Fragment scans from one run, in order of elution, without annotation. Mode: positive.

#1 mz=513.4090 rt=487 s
productMz = [160.0760, 174.0563, 175.0624, 191.0891, 192.0762, 211.1538, 307.6816, 363.1669, 388.1643, 513.4023]
intensity = [30, 100, 14, 7, 4, 9, 9, 16, 14, 26]

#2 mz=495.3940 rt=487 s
productMz = [90.0714, 109.1053, 160.0733, 188.0733, 312.3326, 337.2537, 471.4019, 478.3579, 480.3586, 495.3934]
intensity = [13, 13, 33, 37, 11, 12, 16, 12, 31, 100]

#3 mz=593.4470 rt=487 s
productMz = [185.1318, 218.0814, 252.1781, 253.1971, 293.2097, 293.2267, 295.1725, 377.3219, 378.3272, 512.3699]
intensity = [16, 38, 15, 16, 17, 15, 12, 100, 29, 15]

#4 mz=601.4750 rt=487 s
productMz = [131.0872, 145.0668, 197.1288, 201.0961, 267.1414, 267.1811, 277.1581, 295.1682, 296.1673, 364.2217]
intensity = [32, 21, 16, 16, 26, 27, 36, 100, 17, 16]

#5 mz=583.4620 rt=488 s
productMz = [145.0675, 249.1201, 259.1495, 277.1625, 309.1797, 327.1962, 566.4330, 568.4159, 568.5308, 583.4703]
intensity = [33, 16, 17, 62, 22, 19, 20, 19, 19, 100]

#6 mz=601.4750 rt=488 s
productMz = [123.0455, 131.0840, 145.1614, 277.1551, 295.1667, 296.1853, 313.1822, 360.3157, 551.4070, 583.4351]
intensity = [15, 20, 12, 18, 100, 12, 16, 23, 16, 15]

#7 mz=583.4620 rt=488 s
productMz = [220.2126, 223.1462, 241.1574, 249.1634, 277.1573, 309.1828, 325.1938, 533.3992, 568.5348, 583.4662]
intensity = [12, 13, 13, 22, 22, 20, 10, 26, 16, 100]

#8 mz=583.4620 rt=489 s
productMz = [207.1159, 249.1266, 249.1632, 277.1561, 295.1700, 304.2711, 309.1854, 565.4151, 568.5168, 583.4539]
intensity = [6, 10, 6, 18, 7, 5, 13, 12, 6, 100]

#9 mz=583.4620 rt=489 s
productMz = [249.1283, 249.1560, 277.1592, 295.1692, 309.1874, 446.4417, 474.3146, 485.3127, 533.3947, 565.4116]
intensity = [52, 57, 100, 40, 58, 38, 51, 40, 56, 46]

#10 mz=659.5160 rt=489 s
productMz = [160.8094, 272.1040, 465.0174, 495.2478, 495.2730, 551.3420, 568.4313, 603.4641, 607.3913, 621.3670]
intensity = [62, 33, 51, 37, 100, 58, 59, 32, 48, 63]

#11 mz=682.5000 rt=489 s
productMz = [198.1270, 376.3073, 493.3404, 609.3986, 624.4002, 624.4236, 664.4231, 664.4474, 665.4252, 666.4814]
intensity = [26, 28, 29, 29, 34, 26, 34, 100, 28, 30]

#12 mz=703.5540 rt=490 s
productMz = [377.3098, 496.2575, 551.3293, 552.3280, 596.4437, 607.3978, 608.3847, 663.4362, 664.4427, 703.5607]
intensity = [25, 22, 100, 33, 22, 72, 51, 21, 23, 31]

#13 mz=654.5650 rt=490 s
productMz = [235.1051, 254.0864, 296.1778, 311.2954, 312.2957, 313.2808, 317.2056, 467.3799, 476.8735, 610.4777]
intensity = [4, 2, 3, 100, 28, 3, 3, 6, 5, 3]

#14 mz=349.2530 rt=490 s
productMz = [137.1282, 173.1316, 183.1196, 185.1330, 199.1487, 264.1781, 265.1976, 308.1164, 310.3102, 311.3143]
intensity = [11, 11, 11, 9, 25, 15, 10, 12, 100, 34]

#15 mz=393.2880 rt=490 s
productMz = [134.0639, 145.1045, 159.0826, 173.0961, 213.1611, 228.1431, 243.1656, 267.1759, 268.1787, 376.3067]
intensity = [91, 36, 53, 34, 41, 67, 38, 46, 100, 52]

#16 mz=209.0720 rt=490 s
productMz = [100.9524, 143.0867, 147.1205, 167.0884, 178.0832, 179.0835, 180.0938, 181.1048, 183.1091, 194.1059]
intensity = [98, 26, 28, 95, 68, 100, 22, 25, 41, 83]

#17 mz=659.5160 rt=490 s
productMz = [377.3203, 495.2663, 514.4125, 551.3242, 563.4308, 604.4312, 607.3874, 627.4159, 628.4287, 643.4265]
intensity = [23, 58, 28, 100, 29, 17, 42, 16, 35, 17]

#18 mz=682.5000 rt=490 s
productMz = [269.2242, 376.3105, 454.3203, 493.3501, 511.3422, 590.3459, 604.3824, 606.4036, 664.4365, 665.4377]
intensity = [59, 59, 81, 100, 74, 56, 83, 75, 56, 75]

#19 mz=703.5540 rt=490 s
productMz = [495.2572, 495.2957, 496.2762, 551.3304, 552.3079, 552.3373, 607.3936, 663.4522, 676.4382, 688.4363]
intensity = [77, 26, 20, 93, 32, 35, 100, 88, 24, 22]

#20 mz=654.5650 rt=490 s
productMz = [84.0517, 133.0866, 239.1024, 293.2124, 311.2945, 312.2958, 373.2158, 634.5753, 636.5855, 639.4986]
intensity = [3, 2, 13, 9, 100, 25, 3, 4, 5, 3]

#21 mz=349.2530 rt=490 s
productMz = [145.1042, 171.1185, 173.1304, 175.1497, 195.1162, 199.1475, 241.2002, 265.1935, 266.1971, 280.2169]
intensity = [49, 85, 49, 51, 49, 100, 69, 69, 41, 53]

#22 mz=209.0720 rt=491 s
productMz = [100.9534, 115.9681, 139.0569, 157.0965, 167.0865, 168.0860, 178.0963, 179.0830, 181.0964, 195.0947]
intensity = [25, 29, 66, 26, 29, 40, 34, 31, 100, 67]

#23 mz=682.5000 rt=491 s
productMz = [376.3050, 494.3717, 501.2985, 511.3385, 511.3654, 569.3725, 594.3647, 625.4017, 640.4218, 664.4405]
intensity = [100, 86, 74, 80, 72, 68, 64, 69, 98, 80]

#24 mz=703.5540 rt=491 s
productMz = [124.0760, 377.3142, 495.2697, 551.3276, 552.3325, 607.3838, 607.4139, 608.3912, 611.4599, 674.4987]
intensity = [32, 39, 42, 100, 50, 87, 34, 65, 44, 42]

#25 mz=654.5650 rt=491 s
productMz = [117.0725, 213.1191, 311.2935, 312.3023, 317.2074, 414.1467, 537.4198, 606.4528, 636.4569, 637.4716]
intensity = [8, 10, 100, 20, 10, 9, 14, 10, 10, 14]

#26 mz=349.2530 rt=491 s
productMz = [107.0806, 137.1257, 173.1335, 197.1377, 199.1449, 209.1317, 224.1437, 265.2031, 281.2183, 320.0518]
intensity = [34, 32, 43, 37, 100, 84, 31, 50, 41, 46]

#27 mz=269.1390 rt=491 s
productMz = [136.0595, 157.1004, 173.1327, 181.0937, 197.1256, 200.1263, 201.0935, 223.1477, 224.1589, 251.1776]
intensity = [34, 19, 24, 18, 22, 21, 100, 100, 96, 31]

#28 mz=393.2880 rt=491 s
productMz = [93.0718, 133.1019, 146.1072, 254.1638, 267.1718, 268.1743, 268.1894, 309.2532, 361.2858, 377.3216]
intensity = [27, 51, 29, 37, 45, 57, 100, 37, 48, 51]

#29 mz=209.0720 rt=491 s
productMz = [102.9553, 122.0674, 142.0733, 169.1047, 175.0843, 179.0820, 183.1146, 184.1186, 193.0960, 195.1185]
intensity = [95, 47, 63, 52, 63, 70, 47, 55, 100, 55]

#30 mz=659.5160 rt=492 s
productMz = [264.1869, 337.1370, 351.2519, 362.2734, 495.2701, 530.4980, 551.3304, 607.3845, 607.4096, 657.5011]
intensity = [79, 56, 34, 33, 67, 69, 100, 51, 32, 32]

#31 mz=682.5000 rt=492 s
productMz = [135.0466, 250.1713, 377.4534, 443.3694, 453.3204, 493.3579, 538.2975, 544.3348, 606.3978, 624.4076]
intensity = [48, 44, 44, 50, 100, 49, 58, 72, 44, 84]

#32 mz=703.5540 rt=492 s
productMz = [140.1078, 199.1431, 429.2266, 495.2761, 551.3262, 552.3381, 608.3978, 664.4577, 671.3220, 673.4539]
intensity = [23, 63, 40, 32, 100, 60, 21, 22, 23, 20]

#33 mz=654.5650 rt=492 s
productMz = [278.1028, 311.2930, 311.3434, 312.2973, 401.2426, 496.3655, 507.3667, 525.3401, 637.6141, 638.5132]
intensity = [15, 100, 17, 21, 18, 16, 33, 17, 19, 28]

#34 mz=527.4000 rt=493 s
productMz = [145.0624, 159.1172, 173.0726, 175.0856, 276.2508, 310.1803, 489.3264, 489.3504, 527.3926]
intensity = [1, 1, 1, 1, 1, 1, 1, 1, 100]

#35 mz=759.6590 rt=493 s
productMz = [86.0974, 184.0528, 184.0736, 185.0756, 465.3272, 480.3713, 498.3796, 498.4019, 499.3707]
intensity = [7, 3, 100, 9, 2, 6, 15, 3, 4]

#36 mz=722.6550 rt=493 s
productMz = [159.1174, 460.3482, 460.3670, 461.3454, 461.3734, 608.3737, 609.3813, 685.4316, 685.4683, 704.5511]
intensity = [20, 46, 100, 75, 30, 56, 53, 54, 24, 23]

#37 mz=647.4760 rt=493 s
productMz = [137.0614, 199.1508, 374.2111, 393.3410, 551.3177, 551.3456, 601.4377, 608.4187, 609.3834, 609.4442]
intensity = [32, 53, 56, 32, 31, 32, 30, 100, 75, 34]

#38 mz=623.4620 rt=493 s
productMz = [163.0766, 176.0704, 249.1633, 269.2566, 346.2469, 375.2688, 382.2502, 434.1531, 545.3921, 575.3932]
intensity = [94, 83, 69, 72, 62, 73, 74, 72, 100, 66]

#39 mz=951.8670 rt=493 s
productMz = [353.2295, 353.2503, 354.2279, 599.4836, 654.4767, 671.4227, 671.4826, 672.4792, 673.4995, 934.5506]
intensity = [41, 28, 29, 17, 19, 26, 100, 22, 66, 23]

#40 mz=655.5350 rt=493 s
productMz = [175.0853, 283.2420, 317.2078, 379.2840, 395.2941, 526.3005, 567.4479, 609.4181, 615.3886, 620.4560]
intensity = [15, 12, 100, 15, 44, 14, 13, 17, 22, 13]

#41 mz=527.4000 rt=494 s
productMz = [162.0539, 231.1528, 248.1369, 276.2651, 382.1743, 401.2672, 420.3100, 489.3262, 489.3483, 527.3934]
intensity = [4, 2, 7, 3, 4, 2, 3, 11, 5, 100]

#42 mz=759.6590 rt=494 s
productMz = [86.0967, 125.0012, 184.0724, 185.0734, 480.3656, 481.3743, 496.3391, 498.3761, 499.3762, 608.3889]
intensity = [8, 4, 100, 5, 7, 3, 3, 11, 5, 2]

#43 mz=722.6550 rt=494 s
productMz = [236.1483, 442.3572, 460.3633, 461.3648, 480.3582, 498.3833, 608.3773, 609.3761, 685.4392, 704.5555]
intensity = [19, 42, 91, 38, 50, 19, 58, 28, 100, 19]

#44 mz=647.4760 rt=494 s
productMz = [240.1030, 248.1693, 340.2859, 374.2134, 392.2150, 608.4270, 608.6572, 609.4173, 630.4534, 645.2823]
intensity = [32, 21, 23, 40, 40, 100, 22, 32, 24, 28]

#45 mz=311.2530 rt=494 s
productMz = [111.0434, 128.0548, 133.1039, 149.1016, 188.1164, 205.1564, 207.1210, 257.1890, 266.1007, 270.2697]
intensity = [93, 67, 100, 81, 84, 67, 81, 79, 91, 69]

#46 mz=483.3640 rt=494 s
productMz = [159.0270, 174.0485, 424.1500, 425.3323, 447.3009, 447.3227, 453.3106, 465.3568, 466.3600, 483.3623]
intensity = [7, 7, 6, 13, 5, 7, 6, 12, 5, 100]

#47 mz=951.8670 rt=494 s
productMz = [107.0800, 288.0381, 351.2202, 353.2285, 614.5544, 671.4844, 673.5047, 803.3192, 811.6166, 915.5121]
intensity = [22, 19, 22, 100, 18, 88, 38, 18, 18, 20]

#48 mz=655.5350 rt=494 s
productMz = [95.0827, 251.1867, 253.1524, 311.2920, 317.2089, 604.5674, 615.3956, 616.2897, 638.4675, 638.5115]
intensity = [37, 56, 80, 52, 100, 42, 65, 72, 68, 73]

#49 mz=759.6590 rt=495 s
productMz = [86.0965, 124.9979, 184.0733, 185.0759, 480.3649, 498.3752, 499.3731]
intensity = [10, 7, 100, 13, 4, 11, 4]

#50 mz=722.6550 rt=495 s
productMz = [276.2722, 442.3424, 460.2800, 460.3418, 460.3675, 461.3632, 480.3626, 608.3711, 685.4069, 685.4421]
intensity = [35, 69, 31, 49, 79, 81, 37, 76, 45, 100]

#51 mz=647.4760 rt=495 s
productMz = [337.1641, 374.2170, 392.2245, 608.4073, 608.4312, 609.4138, 609.4352, 630.4225, 630.4551, 631.4457]
intensity = [36, 45, 37, 30, 58, 43, 29, 27, 100, 37]

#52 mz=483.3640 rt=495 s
productMz = [125.1008, 160.0772, 191.0787, 204.0999, 263.1782, 315.1690, 349.0565, 429.2647, 447.3121, 451.3367]
intensity = [53, 53, 55, 100, 54, 36, 58, 42, 49, 53]

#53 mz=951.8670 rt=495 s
productMz = [269.1718, 353.2312, 617.5062, 655.4922, 671.4798, 672.4783, 673.5048, 775.5721, 825.5883, 923.6762]
intensity = [21, 77, 23, 19, 100, 56, 30, 30, 19, 20]

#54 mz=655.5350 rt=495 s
productMz = [317.2086, 339.2879, 354.2037, 363.2902, 366.2766, 375.2740, 557.3750, 584.4062, 594.4457, 613.3687]
intensity = [100, 58, 45, 51, 47, 57, 43, 36, 53, 66]

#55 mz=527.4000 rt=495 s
productMz = [175.0875, 176.0706, 217.1017, 232.0732, 252.2221, 274.1551, 380.3019, 470.3788, 487.3849, 496.3512]
intensity = [100, 25, 33, 39, 22, 25, 20, 50, 92, 44]

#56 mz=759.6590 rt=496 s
productMz = [86.0974, 124.9995, 184.0733, 185.0756, 480.3713, 498.3785, 499.3766]
intensity = [7, 3, 100, 12, 2, 8, 3]

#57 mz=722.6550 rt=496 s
productMz = [276.2746, 442.3401, 460.3595, 461.3629, 466.3084, 498.3871, 685.4269, 685.4621, 705.5516, 708.6243]
intensity = [19, 16, 48, 100, 15, 17, 36, 26, 20, 19]

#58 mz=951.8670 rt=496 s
productMz = [158.1062, 241.1039, 353.2349, 463.1794, 493.3731, 530.3658, 603.5197, 656.4961, 671.4777, 672.5026]
intensity = [21, 14, 18, 15, 15, 17, 16, 13, 100, 13]

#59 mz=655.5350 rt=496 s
productMz = [317.2063, 317.2265, 318.2208, 373.2406, 377.3283, 501.3119, 549.3071, 611.4854, 613.3788, 653.4815]
intensity = [26, 30, 45, 27, 98, 100, 28, 33, 32, 48]

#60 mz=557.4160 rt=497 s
productMz = [145.0565, 145.0656, 159.0781, 183.0761, 275.1474, 277.1584, 279.1657, 279.1814, 423.2892, 539.3857]
intensity = [25, 100, 17, 21, 21, 84, 33, 83, 19, 48]

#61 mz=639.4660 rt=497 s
productMz = [159.0674, 265.1335, 279.2125, 309.1810, 539.3862, 558.4069, 589.4251, 607.4254, 608.4409, 639.4735]
intensity = [27, 43, 27, 67, 37, 42, 34, 35, 37, 100]

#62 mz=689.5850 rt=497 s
productMz = [220.0680, 261.2369, 309.1681, 352.1103, 352.2434, 395.2861, 414.1501, 616.8699, 643.5129, 645.4802]
intensity = [32, 31, 33, 56, 38, 34, 77, 32, 60, 100]

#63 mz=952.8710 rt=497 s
productMz = [335.2310, 353.2228, 354.2354, 576.1827, 635.2531, 655.4930, 663.5229, 671.4841, 673.5161, 837.9269]
intensity = [12, 100, 13, 12, 17, 24, 15, 65, 52, 14]

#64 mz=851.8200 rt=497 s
productMz = [219.1792, 331.2775, 355.2693, 367.3001, 522.4344, 539.4443, 583.4598, 595.4565, 595.4857, 596.4742]
intensity = [51, 35, 82, 35, 36, 53, 35, 45, 100, 87]

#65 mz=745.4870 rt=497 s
productMz = [250.1667, 282.2895, 309.0778, 345.2467, 376.3109, 377.2992, 377.3248, 484.3632, 485.3770, 603.5419]
intensity = [26, 21, 35, 30, 100, 21, 44, 26, 24, 32]

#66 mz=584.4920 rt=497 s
productMz = [169.1033, 306.2710, 306.2882, 474.3093, 474.3271, 475.3074, 475.3270, 530.3724, 531.3563, 568.4149]
intensity = [9, 13, 9, 100, 31, 14, 22, 95, 11, 11]

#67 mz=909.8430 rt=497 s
productMz = [245.2199, 331.1125, 356.1428, 489.3584, 587.3326, 611.4673, 613.4683, 654.4607, 655.4766, 768.4255]
intensity = [51, 44, 32, 32, 86, 32, 100, 47, 33, 34]

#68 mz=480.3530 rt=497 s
productMz = [138.0863, 174.0958, 202.1113, 320.2531, 370.2250, 445.3684, 450.0414, 462.3481, 462.3808, 463.3709]
intensity = [17, 15, 14, 14, 22, 19, 13, 56, 100, 25]

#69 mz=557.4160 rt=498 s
productMz = [145.0636, 171.0821, 183.0816, 185.0981, 235.1139, 249.1296, 277.1573, 278.1657, 279.1745, 423.2837]
intensity = [100, 13, 21, 11, 13, 18, 85, 17, 68, 14]

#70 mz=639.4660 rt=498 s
productMz = [185.1292, 280.1636, 289.1145, 467.4102, 481.1945, 513.2289, 581.4415, 589.4267, 621.4315, 621.4854]
intensity = [81, 68, 73, 73, 68, 97, 73, 84, 86, 100]

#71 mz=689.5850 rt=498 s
productMz = [295.1918, 299.1865, 361.1516, 418.1528, 521.1688, 553.4538, 649.4130, 670.4644, 687.5098, 689.5829]
intensity = [46, 29, 25, 100, 28, 28, 31, 27, 59, 56]

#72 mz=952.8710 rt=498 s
productMz = [194.0804, 261.2203, 350.1966, 353.2193, 353.2399, 669.4712, 671.4827, 672.4908, 673.4998, 950.6788]
intensity = [22, 28, 18, 41, 82, 16, 100, 59, 28, 16]

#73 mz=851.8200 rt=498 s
productMz = [313.2655, 328.2722, 385.1068, 413.3475, 539.4473, 578.4701, 595.4725, 596.4728, 597.4795, 667.5563]
intensity = [36, 48, 47, 35, 51, 43, 99, 100, 58, 35]

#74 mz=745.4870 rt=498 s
productMz = [161.1307, 253.2041, 293.1609, 309.0655, 309.0818, 376.3077, 377.3185, 466.3466, 484.3732, 486.3791]
intensity = [15, 29, 14, 18, 18, 100, 45, 21, 21, 21]

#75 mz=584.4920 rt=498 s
productMz = [275.2292, 306.2788, 418.2503, 474.3107, 475.3161, 530.3694, 530.3881, 531.3663, 531.3928, 567.5431]
intensity = [13, 21, 20, 100, 19, 72, 33, 11, 17, 7]

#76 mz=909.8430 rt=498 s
productMz = [181.1234, 189.1300, 191.1749, 377.3060, 385.2062, 613.4954, 631.4750, 653.4848, 654.4883, 880.5466]
intensity = [55, 52, 49, 37, 48, 100, 54, 51, 33, 45]

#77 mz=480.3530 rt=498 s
productMz = [122.0955, 174.0804, 187.1387, 338.2480, 427.3331, 438.3340, 444.3686, 462.3773, 463.3787, 480.3535]
intensity = [13, 10, 13, 13, 19, 8, 23, 100, 12, 90]

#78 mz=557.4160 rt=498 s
productMz = [145.0645, 183.0803, 197.0960, 223.1109, 277.1578, 278.1620, 279.1733, 280.1757, 423.2868, 539.3874]
intensity = [100, 18, 12, 17, 90, 22, 98, 23, 19, 11]

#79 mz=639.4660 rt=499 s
productMz = [250.1680, 253.0635, 253.1257, 264.0772, 350.3986, 421.2402, 497.2350, 607.4225, 623.4462, 639.4707]
intensity = [67, 59, 86, 58, 63, 58, 57, 87, 58, 100]

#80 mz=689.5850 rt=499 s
productMz = [205.1089, 277.0950, 381.3007, 389.1957, 454.3117, 540.3701, 631.4952, 649.4337, 660.7335, 687.5034]
intensity = [100, 81, 66, 72, 62, 79, 76, 68, 99, 75]

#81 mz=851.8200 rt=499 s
productMz = [243.2161, 303.0608, 313.2726, 521.4345, 537.4365, 577.4499, 595.4718, 596.4700, 597.4781, 833.6405]
intensity = [19, 18, 29, 30, 21, 27, 100, 24, 24, 17]

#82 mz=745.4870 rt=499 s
productMz = [250.1748, 253.2298, 342.0994, 376.3182, 378.3090, 466.3462, 484.3604, 485.3587, 603.5339, 657.5241]
intensity = [90, 41, 44, 44, 45, 59, 97, 37, 100, 64]

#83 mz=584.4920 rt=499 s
productMz = [294.1524, 304.2588, 306.2772, 352.2263, 418.2379, 474.3122, 475.3161, 530.3730, 531.3799, 584.4904]
intensity = [4, 6, 5, 4, 12, 100, 28, 95, 38, 9]

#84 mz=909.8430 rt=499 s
productMz = [107.0958, 149.0939, 180.1419, 319.2224, 361.2249, 438.3581, 613.4817, 627.4562, 638.4824, 653.4734]
intensity = [31, 21, 41, 100, 31, 25, 28, 32, 21, 24]

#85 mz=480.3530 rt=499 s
productMz = [122.0902, 138.0886, 160.1063, 201.0961, 445.3621, 445.3797, 462.3767, 463.3785, 464.3442, 480.3477]
intensity = [10, 11, 19, 7, 9, 16, 100, 37, 8, 24]

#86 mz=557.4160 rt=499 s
productMz = [145.0653, 146.0689, 171.0810, 183.0792, 223.1134, 277.1597, 278.1617, 279.1742, 280.1797, 423.2897]
intensity = [100, 10, 15, 15, 11, 85, 19, 88, 11, 21]

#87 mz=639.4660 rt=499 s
productMz = [97.1007, 209.0541, 235.1478, 251.1755, 251.1860, 264.0493, 308.2908, 313.0992, 317.2048, 639.4658]
intensity = [100, 27, 47, 76, 37, 29, 28, 31, 35, 59]

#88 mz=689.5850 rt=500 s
productMz = [103.1280, 171.1040, 172.1216, 351.2071, 351.2581, 352.1619, 352.2558, 399.2232, 405.2321, 649.4175]
intensity = [60, 83, 56, 44, 94, 44, 74, 40, 53, 100]

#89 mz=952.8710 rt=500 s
productMz = [353.2318, 363.1969, 574.2355, 671.4542, 671.4834, 671.5242, 672.4855, 672.5189, 673.5143, 936.6127]
intensity = [41, 31, 33, 100, 62, 29, 25, 25, 38, 27]

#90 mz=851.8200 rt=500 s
productMz = [109.1018, 197.1326, 253.2108, 261.2196, 271.2428, 313.2780, 434.3663, 595.4642, 595.4847, 596.4905]
intensity = [28, 68, 32, 42, 64, 59, 37, 65, 100, 58]

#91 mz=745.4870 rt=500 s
productMz = [125.1668, 376.3123, 377.3146, 468.3789, 485.3605, 491.4274, 498.3736, 546.2601, 602.5189, 658.5150]
intensity = [100, 95, 62, 83, 60, 57, 95, 63, 68, 56]

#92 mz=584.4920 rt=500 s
productMz = [282.2830, 418.2374, 418.2672, 474.3097, 475.3092, 475.3333, 530.3753, 530.3967, 531.3784, 584.4992]
intensity = [3, 8, 3, 100, 17, 5, 75, 19, 17, 5]

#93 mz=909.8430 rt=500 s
productMz = [433.3689, 595.4875, 600.5126, 629.4883, 633.5140, 653.4669, 654.4712, 763.3600, 800.3594, 893.7148]
intensity = [46, 43, 50, 48, 56, 54, 44, 100, 50, 67]

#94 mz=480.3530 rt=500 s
productMz = [216.1141, 408.4278, 441.3336, 445.3522, 446.3794, 450.3303, 461.3302, 462.3753, 463.3577, 463.3798]
intensity = [7, 12, 8, 24, 12, 9, 6, 100, 11, 26]

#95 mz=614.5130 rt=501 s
productMz = [135.1159, 175.0742, 264.1455, 265.2529, 277.2164, 281.1250, 325.2676, 337.2686, 429.4143, 575.3323]
intensity = [98, 83, 38, 55, 100, 39, 77, 50, 56, 48]

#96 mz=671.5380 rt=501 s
productMz = [242.2099, 245.2235, 255.2000, 332.1557, 335.2218, 390.2471, 391.2434, 516.4305, 614.4031, 656.1514]
intensity = [31, 22, 18, 16, 100, 19, 42, 18, 18, 18]

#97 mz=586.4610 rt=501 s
productMz = [119.0880, 277.1590, 309.1741, 418.2554, 418.4052, 474.3124, 475.3115, 530.3742, 531.3806, 532.3909]
intensity = [4, 5, 5, 10, 5, 100, 28, 48, 26, 4]

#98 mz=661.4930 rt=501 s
productMz = [295.1747, 486.4768, 495.2640, 496.2604, 551.3359, 552.3209, 607.3937, 608.3975, 629.4124, 645.5190]
intensity = [74, 73, 81, 34, 100, 47, 52, 35, 32, 47]

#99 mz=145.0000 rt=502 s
productMz = [62.9282, 64.9277, 100.1110, 103.9565, 104.0264, 104.0489, 104.9568, 105.9545, 115.0542, 117.0675]
intensity = [7, 9, 6, 100, 5, 9, 7, 39, 17, 10]

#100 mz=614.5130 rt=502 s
productMz = [107.0846, 185.0657, 264.1584, 277.2174, 310.1528, 317.2406, 335.2525, 554.4736, 597.4023, 597.4824]
intensity = [50, 84, 29, 100, 34, 33, 35, 69, 45, 69]

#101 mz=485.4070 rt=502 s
productMz = [146.0573, 160.0762, 315.1749, 327.2292, 391.7407, 401.3217, 427.3576, 430.2352, 435.2514, 468.3688]
intensity = [6, 100, 7, 6, 6, 6, 5, 5, 8, 10]

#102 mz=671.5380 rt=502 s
productMz = [333.1194, 335.2142, 378.3294, 391.2449, 404.8520, 493.3737, 522.3510, 610.4705, 639.3895, 656.4756]
intensity = [34, 75, 33, 87, 36, 35, 38, 36, 33, 100]

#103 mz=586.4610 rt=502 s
productMz = [131.0873, 145.0639, 418.2527, 474.3139, 475.3140, 485.2707, 530.3746, 531.3663, 531.3879, 557.3226]
intensity = [5, 5, 20, 100, 32, 5, 61, 7, 28, 8]

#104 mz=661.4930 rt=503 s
productMz = [159.0780, 295.1653, 313.1767, 388.2311, 495.2682, 497.0692, 551.3188, 552.3321, 607.3975, 661.4842]
intensity = [28, 19, 26, 22, 47, 21, 78, 44, 60, 100]

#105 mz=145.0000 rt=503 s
productMz = [91.0499, 91.0581, 103.9545, 103.9621, 105.0696, 105.9540, 106.9575, 117.0701, 123.9612, 130.0824]
intensity = [13, 12, 100, 20, 4, 46, 5, 16, 4, 6]

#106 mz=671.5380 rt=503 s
productMz = [251.1073, 281.1775, 335.2298, 336.2195, 359.2510, 391.2416, 392.2462, 613.5288, 627.4409, 630.3627]
intensity = [23, 23, 100, 45, 31, 97, 39, 25, 29, 35]

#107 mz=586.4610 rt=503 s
productMz = [221.1357, 265.1570, 418.2555, 474.3150, 475.3187, 476.2995, 530.3414, 530.3811, 531.3804, 568.4037]
intensity = [4, 4, 16, 100, 40, 14, 4, 69, 27, 4]

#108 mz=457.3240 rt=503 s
productMz = [178.1230, 261.1639, 270.1007, 361.1968, 361.3733, 369.3142, 379.2938, 407.2963, 417.3085, 439.3296]
intensity = [72, 50, 78, 100, 50, 84, 58, 70, 54, 89]

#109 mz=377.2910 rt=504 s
productMz = [157.1010, 183.1165, 199.1513, 209.1315, 213.1653, 251.1800, 252.1881, 253.1921, 293.2259, 294.2242]
intensity = [32, 52, 23, 22, 34, 97, 65, 79, 100, 30]

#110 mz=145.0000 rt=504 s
productMz = [64.9206, 103.9578, 104.0507, 105.9538, 115.0454, 116.0579, 117.0671]
intensity = [9, 75, 21, 100, 49, 6, 11]

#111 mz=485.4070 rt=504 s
productMz = [160.0729, 160.0845, 209.0912, 213.1828, 239.1826, 273.1705, 319.1394, 373.2884, 429.2478, 447.2973]
intensity = [60, 79, 58, 63, 88, 51, 49, 51, 46, 100]

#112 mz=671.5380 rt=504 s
productMz = [227.1321, 311.0809, 335.2248, 381.2260, 391.2427, 392.2424, 410.3635, 617.3149, 638.4391, 645.4600]
intensity = [58, 76, 77, 91, 39, 38, 58, 36, 68, 100]

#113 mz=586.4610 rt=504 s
productMz = [161.0481, 200.1165, 284.2897, 418.2531, 474.3124, 475.3160, 476.3309, 528.2357, 530.3785, 531.3832]
intensity = [6, 3, 4, 23, 100, 27, 6, 4, 62, 16]

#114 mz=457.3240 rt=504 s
productMz = [149.0547, 227.1842, 240.1444, 255.1771, 301.1814, 347.2668, 351.3020, 369.3105, 407.2918, 457.3179]
intensity = [31, 56, 48, 36, 38, 33, 33, 42, 100, 55]

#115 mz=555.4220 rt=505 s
productMz = [145.0644, 235.1169, 249.1304, 277.1578, 277.1693, 295.1623, 309.1857, 538.5148, 538.5357, 539.5160]
intensity = [84, 42, 53, 100, 78, 47, 88, 87, 47, 67]

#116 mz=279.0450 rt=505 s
productMz = [123.1154, 144.0884, 151.1534, 177.1323, 201.0460, 202.0450, 202.0555, 209.1555, 251.1376, 251.1786]
intensity = [18, 21, 18, 12, 100, 14, 19, 30, 32, 15]

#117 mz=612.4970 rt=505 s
productMz = [81.0364, 156.0737, 231.2106, 261.1873, 261.2277, 268.9984, 281.1588, 355.0702, 357.0544, 594.4354]
intensity = [42, 52, 100, 37, 44, 40, 41, 39, 41, 44]

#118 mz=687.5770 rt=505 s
productMz = [102.1298, 127.0749, 209.0992, 287.0955, 337.2701, 351.2488, 352.2478, 407.2804, 565.2197, 602.4329]
intensity = [21, 20, 34, 23, 14, 100, 19, 18, 23, 27]

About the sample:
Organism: Lecanicillium psalliotae
Instrument: Xevo TQ MS
Sample: strain: H35; medium: coffee
Dataset: L psaliote H35 pure compared on three substrates
